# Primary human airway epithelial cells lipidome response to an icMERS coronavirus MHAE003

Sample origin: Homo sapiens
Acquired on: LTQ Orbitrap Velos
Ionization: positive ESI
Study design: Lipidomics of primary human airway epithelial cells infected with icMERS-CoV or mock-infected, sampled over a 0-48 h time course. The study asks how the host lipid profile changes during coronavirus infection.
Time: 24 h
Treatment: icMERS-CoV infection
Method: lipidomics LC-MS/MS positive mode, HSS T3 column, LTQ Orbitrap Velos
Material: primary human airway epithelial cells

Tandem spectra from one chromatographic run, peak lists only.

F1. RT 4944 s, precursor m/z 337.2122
149.112;4%, 221.167;3%, 223.257;9%, 225.267;6%, 253.234;8%, 266.252;3%, 277.260;24%, 278.287;5%, 295.332;11%, 319.348;100%, 320.357;20%

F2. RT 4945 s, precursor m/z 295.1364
138.090;46%, 139.172;40%, 140.122;100%, 141.029;53%, 149.173;18%, 163.079;14%, 184.122;15%, 239.194;59%, 248.233;12%, 250.738;9%, 267.032;32%

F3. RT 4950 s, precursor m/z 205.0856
147.137;13%, 148.991;62%, 163.096;100%, 164.177;6%, 178.836;3%, 189.811;3%

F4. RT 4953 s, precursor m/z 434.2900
98.984;100%, 106.948;4%, 121.101;5%, 126.137;4%, 142.144;4%, 162.008;9%, 178.026;9%, 179.035;7%, 184.984;5%, 210.948;9%, 314.318;4%, 365.777;4%, 416.290;5%, 434.295;9%

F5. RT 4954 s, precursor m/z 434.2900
127.097;8%, 209.027;13%, 211.135;15%, 213.063;13%, 276.241;20%, 319.170;8%, 321.072;37%, 322.184;23%, 323.074;100%, 324.214;20%, 325.083;28%, 331.397;15%, 349.336;22%, 373.664;8%, 375.448;11%, 376.346;19%, 388.372;13%, 390.449;12%, 392.372;17%, 398.467;27%, 399.390;19%, 417.473;89%

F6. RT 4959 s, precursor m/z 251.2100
134.088;5%, 135.156;6%, 138.181;8%, 140.187;4%, 154.166;100%, 154.874;13%, 195.248;5%, 234.269;27%, 234.914;6%

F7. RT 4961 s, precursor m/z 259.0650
104.134;6%, 111.146;7%, 139.115;12%, 143.182;9%, 150.946;6%, 159.134;6%, 162.199;100%, 170.177;9%, 179.101;6%, 185.232;97%, 186.045;30%, 187.123;9%, 188.235;10%, 189.072;13%, 198.239;46%, 199.247;68%, 200.245;55%, 203.257;25%, 214.264;18%, 215.217;23%, 229.242;42%, 230.254;10%

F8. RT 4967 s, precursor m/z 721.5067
184.169;44%, 527.206;11%, 534.609;12%, 580.696;22%, 595.660;15%, 597.664;40%, 602.099;11%, 623.658;9%, 636.234;43%, 637.421;16%, 660.867;15%, 661.620;31%, 662.989;11%, 663.784;23%, 677.313;12%, 678.614;20%, 680.043;12%, 685.891;15%, 686.893;12%, 702.879;36%, 703.764;100%, 704.864;48%

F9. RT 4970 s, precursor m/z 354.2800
103.136;100%, 175.138;64%, 175.846;6%, 337.384;41%

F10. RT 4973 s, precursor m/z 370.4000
128.116;9%, 202.237;8%, 235.100;8%, 242.280;13%, 266.221;9%, 285.211;27%, 286.248;12%, 287.188;7%, 295.200;12%, 296.300;9%, 310.369;52%, 311.312;19%, 312.377;23%, 313.221;18%, 326.308;23%, 328.379;26%, 329.102;50%, 335.355;15%, 341.271;10%, 353.281;100%, 353.923;10%, 355.285;9%

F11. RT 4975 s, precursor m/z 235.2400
115.153;4%, 118.851;16%, 152.020;6%, 153.196;57%, 161.124;4%, 161.989;4%, 166.058;5%, 174.222;8%, 175.205;40%, 176.056;14%, 177.117;18%, 179.136;18%, 193.129;100%, 193.881;8%, 199.251;8%, 218.193;15%

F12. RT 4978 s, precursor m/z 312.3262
126.106;6%, 137.019;15%, 140.187;6%, 163.163;6%, 166.196;8%, 167.211;9%, 183.235;16%, 195.226;5%, 205.047;8%, 212.246;18%, 227.220;93%, 236.279;9%, 240.828;17%, 245.782;9%, 255.168;33%, 269.306;9%, 270.315;24%, 271.300;7%, 272.296;6%, 277.339;9%, 295.292;100%, 296.059;15%

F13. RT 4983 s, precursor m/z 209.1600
149.075;68%, 152.168;18%, 153.129;4%, 167.172;49%, 191.071;100%, 191.781;8%

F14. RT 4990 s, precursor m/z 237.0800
116.968;37%, 134.979;4%, 195.036;100%, 237.083;12%

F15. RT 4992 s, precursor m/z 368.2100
126.161;3%, 135.132;5%, 154.187;4%, 174.105;5%, 200.237;11%, 213.169;5%, 227.071;4%, 256.176;5%, 270.986;4%, 273.820;4%, 283.203;16%, 284.132;5%, 305.276;5%, 308.331;21%, 309.298;14%, 310.295;12%, 312.281;8%, 325.341;6%, 327.241;6%, 334.331;4%, 338.734;3%, 350.376;100%

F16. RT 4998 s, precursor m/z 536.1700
149.045;42%, 167.055;14%, 221.084;9%, 223.064;9%, 239.095;6%, 281.051;52%, 299.061;100%, 302.909;5%, 320.919;9%, 322.914;4%, 341.017;8%, 344.976;14%, 358.844;6%, 359.028;17%, 415.036;47%, 417.857;25%, 434.860;4%, 451.861;6%, 476.870;50%, 503.106;5%

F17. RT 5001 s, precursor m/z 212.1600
86.034;4%, 97.126;4%, 114.119;23%, 126.147;32%, 126.942;14%, 140.170;92%, 141.176;8%, 152.161;43%, 154.182;100%, 155.182;82%, 165.045;4%, 177.136;9%, 194.247;78%

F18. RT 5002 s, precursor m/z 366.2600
154.202;24%, 154.974;4%, 195.202;4%, 209.205;8%, 223.860;6%, 239.205;5%, 253.164;6%, 260.282;5%, 269.263;12%, 285.019;5%, 285.899;6%, 294.201;15%, 295.018;8%, 296.817;11%, 306.328;26%, 307.321;11%, 308.267;20%, 309.278;20%, 320.321;5%, 324.344;14%, 330.844;16%, 348.353;100%

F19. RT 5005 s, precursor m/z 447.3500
85.093;21%, 141.142;45%, 149.189;9%, 235.249;10%, 289.215;100%, 307.224;29%, 347.175;3%, 362.089;7%, 387.424;5%, 389.275;9%, 403.345;4%, 411.451;5%, 430.482;19%, 431.253;52%

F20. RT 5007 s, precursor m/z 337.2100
125.155;18%, 175.156;12%, 179.206;38%, 180.038;9%, 193.191;13%, 222.263;12%, 225.253;11%, 227.268;14%, 234.977;15%, 266.224;13%, 275.312;13%, 278.280;24%, 280.313;25%, 281.352;12%, 291.318;35%, 293.315;25%, 295.322;42%, 306.179;12%, 318.289;28%, 320.360;100%

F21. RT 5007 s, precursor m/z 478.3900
102.128;10%, 109.101;3%, 123.117;3%, 167.993;4%, 304.903;13%, 322.914;32%, 360.839;28%, 418.856;11%, 419.852;100%, 437.860;3%

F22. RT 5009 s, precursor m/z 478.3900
297.368;12%, 351.881;6%, 360.184;8%, 361.151;7%, 362.940;7%, 365.716;9%, 375.445;8%, 391.136;9%, 393.388;40%, 394.216;20%, 397.411;9%, 415.311;26%, 417.461;8%, 418.455;30%, 419.351;21%, 437.013;17%, 442.182;9%, 443.316;8%, 450.750;12%, 459.818;40%, 460.678;100%, 462.750;8%

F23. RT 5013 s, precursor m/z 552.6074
534.821;100%, 535.832;44%

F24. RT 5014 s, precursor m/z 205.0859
104.137;7%, 135.956;5%, 142.176;4%, 145.130;5%, 152.016;9%, 163.204;100%, 164.108;23%, 187.194;41%, 188.190;35%

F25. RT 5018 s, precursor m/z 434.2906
178.171;8%, 276.243;13%, 290.261;12%, 308.368;10%, 321.095;40%, 322.167;18%, 323.031;84%, 324.207;8%, 325.092;26%, 331.218;10%, 335.285;16%, 349.264;21%, 350.088;12%, 374.148;16%, 375.371;20%, 376.331;34%, 377.105;10%, 378.294;13%, 390.462;8%, 392.292;11%, 416.448;100%, 417.467;65%

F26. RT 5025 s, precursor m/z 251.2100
98.123;4%, 117.141;4%, 124.158;12%, 137.127;3%, 139.173;9%, 153.197;11%, 154.201;100%, 175.200;5%, 191.185;15%, 192.211;5%, 193.236;6%, 194.194;20%, 207.232;4%, 233.237;45%, 234.270;17%

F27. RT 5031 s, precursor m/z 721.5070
528.544;14%, 533.717;14%, 580.975;29%, 595.609;44%, 597.811;34%, 605.423;20%, 607.011;16%, 617.400;15%, 623.803;18%, 636.488;44%, 637.290;29%, 647.736;14%, 661.251;28%, 661.978;26%, 663.562;59%, 677.832;35%, 678.878;23%, 679.804;26%, 703.119;70%, 704.073;100%, 704.856;52%, 712.765;24%

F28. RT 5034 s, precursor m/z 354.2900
103.113;100%, 175.127;82%, 294.291;5%, 337.379;42%

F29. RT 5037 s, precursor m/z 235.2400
108.060;3%, 133.105;7%, 136.150;15%, 136.947;6%, 138.150;89%, 139.155;12%, 143.122;3%, 156.918;3%, 163.192;5%, 189.233;11%, 193.143;69%, 193.986;3%, 217.271;100%

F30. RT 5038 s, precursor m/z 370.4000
132.166;10%, 173.141;6%, 187.106;6%, 226.882;22%, 247.107;7%, 280.337;7%, 283.219;11%, 285.251;58%, 287.282;24%, 295.275;12%, 300.283;19%, 310.374;45%, 311.342;17%, 313.342;8%, 325.350;8%, 326.751;15%, 328.401;6%, 329.342;48%, 334.361;6%, 342.130;15%, 353.409;100%, 362.016;7%

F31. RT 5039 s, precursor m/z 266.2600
138.181;5%, 140.184;21%, 152.181;29%, 155.121;7%, 166.196;67%, 167.204;100%, 168.201;5%, 178.196;3%, 181.230;7%, 194.250;75%, 206.243;6%, 207.202;11%, 208.235;22%, 209.215;92%, 209.906;7%, 224.125;4%, 248.226;43%

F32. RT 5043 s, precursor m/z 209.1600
149.067;61%, 152.188;22%, 167.120;35%, 181.230;7%, 191.060;100%, 192.110;12%

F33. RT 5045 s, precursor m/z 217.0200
111.970;5%, 147.140;14%, 149.174;3%, 158.156;47%, 161.135;12%, 173.164;36%, 175.196;12%, 176.103;48%, 187.852;3%, 190.098;5%, 199.250;100%

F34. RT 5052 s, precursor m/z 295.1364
137.175;36%, 138.184;24%, 141.976;16%, 166.179;31%, 169.162;11%, 197.049;18%, 199.224;17%, 210.028;15%, 235.092;100%, 239.203;39%, 252.745;38%, 258.728;30%, 263.882;15%

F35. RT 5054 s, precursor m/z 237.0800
116.968;35%, 134.979;4%, 195.036;100%, 237.083;12%

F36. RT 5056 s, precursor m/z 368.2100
132.165;100%, 308.366;3%, 340.664;5%

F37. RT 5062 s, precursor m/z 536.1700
149.045;37%, 167.055;14%, 221.084;10%, 223.063;10%, 239.095;8%, 281.051;56%, 299.062;100%, 302.909;6%, 320.919;11%, 322.914;6%, 341.018;6%, 344.976;11%, 358.844;6%, 359.028;14%, 415.036;56%, 417.857;33%, 433.851;4%, 434.861;7%, 451.862;9%, 476.758;4%, 476.870;80%, 503.106;10%

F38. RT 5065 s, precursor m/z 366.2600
90.014;19%, 106.916;26%, 111.118;21%, 116.071;21%, 117.121;22%, 132.054;20%, 132.140;20%, 154.121;100%, 180.963;21%, 181.995;19%, 202.119;21%, 252.105;22%, 268.301;38%, 284.295;53%, 311.997;19%, 348.211;20%

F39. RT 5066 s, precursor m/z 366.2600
122.118;4%, 138.159;5%, 138.986;3%, 208.204;8%, 221.205;12%, 248.188;4%, 255.222;6%, 281.327;4%, 282.262;16%, 290.271;5%, 294.243;6%, 295.349;4%, 299.308;4%, 307.241;15%, 308.370;24%, 309.172;20%, 321.399;14%, 324.230;11%, 329.078;6%, 348.336;100%, 357.277;12%

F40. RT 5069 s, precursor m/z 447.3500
141.148;65%, 141.859;3%, 149.043;6%, 287.209;3%, 289.238;100%, 289.888;6%, 307.263;32%, 307.956;4%, 362.164;5%, 363.107;4%, 387.341;4%, 389.316;14%, 390.401;6%, 402.206;4%, 429.465;29%, 430.421;15%, 431.239;37%, 432.157;4%, 438.374;3%, 439.143;3%

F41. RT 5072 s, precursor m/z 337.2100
179.032;24%, 181.138;14%, 191.230;10%, 198.195;8%, 204.063;14%, 211.266;10%, 223.281;14%, 239.278;25%, 249.243;24%, 252.044;19%, 253.222;19%, 263.137;13%, 277.328;100%, 293.313;17%, 296.319;10%, 309.351;20%

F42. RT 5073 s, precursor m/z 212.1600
127.132;4%, 136.138;4%, 141.947;4%, 145.189;4%, 148.134;5%, 152.196;58%, 153.178;47%, 154.166;100%, 155.200;98%, 156.097;34%, 174.953;4%, 194.153;72%

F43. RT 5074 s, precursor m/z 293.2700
95.085;7%, 98.096;26%, 123.117;6%, 124.112;60%, 138.128;88%, 139.123;13%, 140.107;6%, 140.143;15%, 141.139;12%, 153.138;54%, 154.122;6%, 164.143;100%, 178.159;48%, 179.154;16%, 181.169;13%, 193.169;15%, 221.201;46%, 233.201;11%, 236.212;90%, 250.228;43%, 275.197;11%, 276.245;19%

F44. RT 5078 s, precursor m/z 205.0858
121.122;5%, 131.128;18%, 133.143;5%, 139.168;5%, 145.186;4%, 147.058;7%, 149.071;100%, 163.162;69%, 164.188;33%, 177.186;14%, 187.195;9%

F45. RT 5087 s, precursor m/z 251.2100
98.113;6%, 134.147;4%, 139.182;19%, 140.121;6%, 154.143;100%, 154.953;10%, 169.202;4%, 175.139;8%, 191.199;28%, 192.059;6%, 195.181;6%, 209.238;8%, 223.247;3%, 233.288;63%, 234.294;25%

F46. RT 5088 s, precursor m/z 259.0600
104.057;4%, 129.063;4%, 130.971;4%, 135.118;5%, 159.178;7%, 162.164;84%, 163.175;6%, 177.152;8%, 185.217;100%, 200.212;26%, 201.227;19%, 203.226;19%, 205.161;5%, 213.237;20%, 215.221;14%, 217.278;28%, 218.252;5%, 229.275;52%, 230.281;5%, 231.261;17%, 241.221;77%, 242.198;37%

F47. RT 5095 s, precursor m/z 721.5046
184.115;49%, 469.380;27%, 578.007;15%, 580.773;18%, 594.962;18%, 595.661;56%, 597.616;41%, 606.652;18%, 623.814;17%, 636.185;36%, 636.854;23%, 661.013;22%, 661.858;42%, 662.690;18%, 663.663;30%, 676.973;26%, 677.855;21%, 685.351;15%, 687.021;14%, 702.905;71%, 703.785;100%, 704.766;53%

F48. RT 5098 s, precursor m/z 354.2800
103.133;100%, 175.158;77%, 294.288;3%

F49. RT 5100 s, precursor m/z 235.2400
118.123;100%, 138.158;17%, 153.145;6%, 175.132;7%, 193.101;17%, 217.242;16%

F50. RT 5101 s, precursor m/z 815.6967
184.150;100%, 184.881;15%, 559.717;5%, 587.920;5%, 629.841;3%, 630.823;17%, 721.288;4%, 725.824;3%, 730.984;10%, 743.692;6%, 755.850;20%, 757.070;4%, 758.033;8%, 769.983;3%, 771.708;5%, 780.318;4%, 786.181;4%, 797.959;45%, 798.936;17%, 799.768;5%

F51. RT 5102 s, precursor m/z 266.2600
126.160;7%, 141.161;6%, 151.165;14%, 168.212;3%, 170.182;3%, 207.249;4%, 208.263;19%, 209.261;100%, 210.094;3%, 224.251;8%, 231.243;3%, 238.226;3%, 248.258;37%, 249.242;18%

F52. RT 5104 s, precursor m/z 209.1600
149.173;59%, 167.137;39%, 167.893;3%, 190.073;5%, 191.144;100%, 192.153;11%

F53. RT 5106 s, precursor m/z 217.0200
140.159;6%, 141.099;5%, 155.184;17%, 157.016;100%, 158.034;35%, 159.001;7%, 175.158;14%, 176.099;25%, 181.137;4%, 199.195;42%, 200.239;10%

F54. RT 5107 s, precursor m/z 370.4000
134.043;8%, 188.213;9%, 195.166;6%, 254.856;4%, 261.151;4%, 281.338;9%, 282.741;5%, 283.954;13%, 285.173;47%, 286.204;8%, 289.245;10%, 296.339;5%, 304.808;4%, 309.273;8%, 310.372;31%, 311.717;14%, 312.371;17%, 313.205;20%, 329.282;31%, 334.187;7%, 353.403;100%, 362.267;16%

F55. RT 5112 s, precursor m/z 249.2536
118.148;29%, 132.163;100%, 231.289;4%

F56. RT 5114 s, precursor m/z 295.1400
181.231;22%, 182.120;9%, 183.205;7%, 196.212;31%, 197.206;6%, 219.151;5%, 235.288;11%, 238.265;100%, 253.237;8%, 259.273;5%, 277.336;85%, 279.086;4%

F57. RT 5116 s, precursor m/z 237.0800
116.968;36%, 134.979;4%, 195.036;100%, 237.083;12%

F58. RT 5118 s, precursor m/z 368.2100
132.174;100%, 308.313;4%, 310.337;5%, 350.403;20%

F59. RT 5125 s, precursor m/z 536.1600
149.045;42%, 167.055;17%, 221.084;8%, 223.063;9%, 239.095;6%, 281.051;53%, 299.062;100%, 302.908;5%, 320.919;9%, 322.915;5%, 341.017;7%, 344.976;16%, 358.844;6%, 359.029;14%, 415.036;51%, 417.857;29%, 434.859;5%, 451.863;6%, 476.761;3%, 476.870;53%, 503.106;6%

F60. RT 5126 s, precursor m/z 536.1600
281.137;20%, 477.018;5%, 503.228;32%, 517.662;5%, 519.201;100%

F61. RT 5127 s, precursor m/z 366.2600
163.989;6%, 165.948;5%, 179.185;5%, 194.173;4%, 239.269;6%, 251.091;3%, 255.224;3%, 256.829;7%, 277.095;3%, 281.335;11%, 307.310;9%, 308.347;14%, 309.243;24%, 321.120;7%, 331.412;10%, 348.304;100%, 350.391;4%, 356.991;5%

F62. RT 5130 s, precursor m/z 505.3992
179.164;5%, 227.085;6%, 253.248;6%, 281.224;14%, 282.246;6%, 331.270;6%, 337.345;7%, 393.310;5%, 417.377;6%, 419.408;6%, 420.213;10%, 421.042;7%, 429.472;5%, 445.422;23%, 446.122;11%, 447.363;25%, 463.542;9%, 464.403;8%, 469.660;14%, 487.554;100%, 488.528;26%, 497.212;19%

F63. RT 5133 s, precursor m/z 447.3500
141.148;64%, 289.223;100%, 307.313;26%, 362.184;5%, 363.245;4%, 389.007;9%, 411.412;4%, 429.526;27%, 431.121;50%
